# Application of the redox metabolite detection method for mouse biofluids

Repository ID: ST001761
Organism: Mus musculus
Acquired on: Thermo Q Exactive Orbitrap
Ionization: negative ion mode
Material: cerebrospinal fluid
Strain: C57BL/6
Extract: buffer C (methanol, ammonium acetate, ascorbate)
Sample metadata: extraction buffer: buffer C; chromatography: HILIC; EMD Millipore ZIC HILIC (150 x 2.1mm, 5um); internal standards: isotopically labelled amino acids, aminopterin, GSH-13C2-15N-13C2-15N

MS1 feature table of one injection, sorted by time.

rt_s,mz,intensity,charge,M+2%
382,132.982,4.9e4,-,-
382,170.046,4.3e4,-,-
382,217.083,3.6e4,-,-
382,257.987,3.4e4,-,-
382,382.063,3.2e4,-,-
382,363.038,2.9e4,-,-
382,159.015,2.5e4,-,-
382,130.999,2.4e4,-,-
382,447.090,2.4e4,-,-
382,217.003,2.2e4,-,-
382,429.079,2.1e4,-,-
382,272.039,2.0e4,-,-
382,319.048,2.0e4,-,-
382,160.025,1.9e4,-,-
383,320.063,8.5e4,-,-
383,302.052,5.8e4,-,-
383,116.035,1.3e5,-,-
383,171.078,1.3e5,-,-
383,135.056,1.3e5,-,-
383,271.057,9.6e4,-,-
383,376.100,9.4e4,-,-
383,169.062,8.7e4,-,-
383,134.049,8.2e4,-,-
383,140.035,7.5e4,-,-
383,207.051,7.2e4,-,-
383,390.049,6.4e4,-,-
383,249.062,6.1e4,-,-
383,183.041,6.1e4,-,-
383,173.002,5.7e4,-,-
383,155.010,5.4e4,-,-
383,269.078,5.2e4,-,-
383,258.062,5.2e4,-,-
383,139.051,5.1e4,-,-
383,169.018,4.1e4,-,-
383,181.062,3.9e4,-,-
383,469.071,3.9e4,-,-
383,463.085,3.5e4,-,-
383,139.999,3.1e4,-,-
383,201.113,3.0e4,-,-
383,133.041,2.8e4,-,-
383,323.062,2.8e4,-,-
383,123.020,2.6e4,-,-
383,248.078,2.6e4,-,-
383,74.025,2.5e4,-,-
383,147.066,2.5e4,-,-
383,259.046,2.4e4,-,-
383,82.030,2.2e4,-,-
383,159.103,2.2e4,-,-
383,211.073,2.1e4,-,-
383,201.077,2.1e4,-,-
383,261.061,2.0e4,-,-
385,465.100,8.3e4,1,-
385,389.053,2.6e4,-,-
385,231.051,2.3e4,-,-
385,183.078,1.5e5,-,-
385,148.044,9.1e4,-,-
385,126.020,8.4e4,-,-
385,274.057,6.8e4,-,-
385,336.058,4.4e4,-,-
385,356.110,3.7e4,-,-
385,220.083,3.6e4,-,-
385,157.014,3.6e4,-,-
385,167.046,3.0e4,-,-
385,219.015,2.3e4,-,-
385,217.035,2.1e4,-,-
385,265.093,2.0e4,-,-
385,136.028,1.9e4,-,-
386,257.030,8.5e4,1,-
386,487.082,1.9e4,-,-
386,144.030,1.5e5,-,-
386,123.056,1.4e5,-,-
386,409.043,7.7e4,1,-
386,88.988,7.2e4,-,-
386,425.084,7.0e4,-,-
386,133.014,5.9e4,-,-
386,349.089,5.3e4,-,-
386,159.030,4.4e4,-,-
386,277.044,3.6e4,-,-
386,137.024,3.5e4,-,-
386,141.019,3.2e4,-,-
386,408.047,2.5e4,-,-
386,217.016,2.2e4,-,-
386,134.047,2.1e4,-,-
386,172.062,2.0e4,-,-
388,199.025,1.9e5,-,-
388,146.046,1.8e5,-,-
388,273.025,1.2e5,-,-
388,225.052,1.1e5,-,-
388,399.072,9.3e4,-,-
388,127.004,7.8e4,-,-
388,126.905,4.2e4,-,-
388,224.083,3.5e4,-,-
388,102.028,3.5e4,-,-
388,381.032,3.4e4,-,-
388,326.019,3.3e4,-,-
388,377.084,2.1e4,-,-
388,254.078,2.0e4,-,-
388,486.981,2.0e4,-,-
389,339.001,9.8e4,-,-
389,324.953,2.3e4,-,-
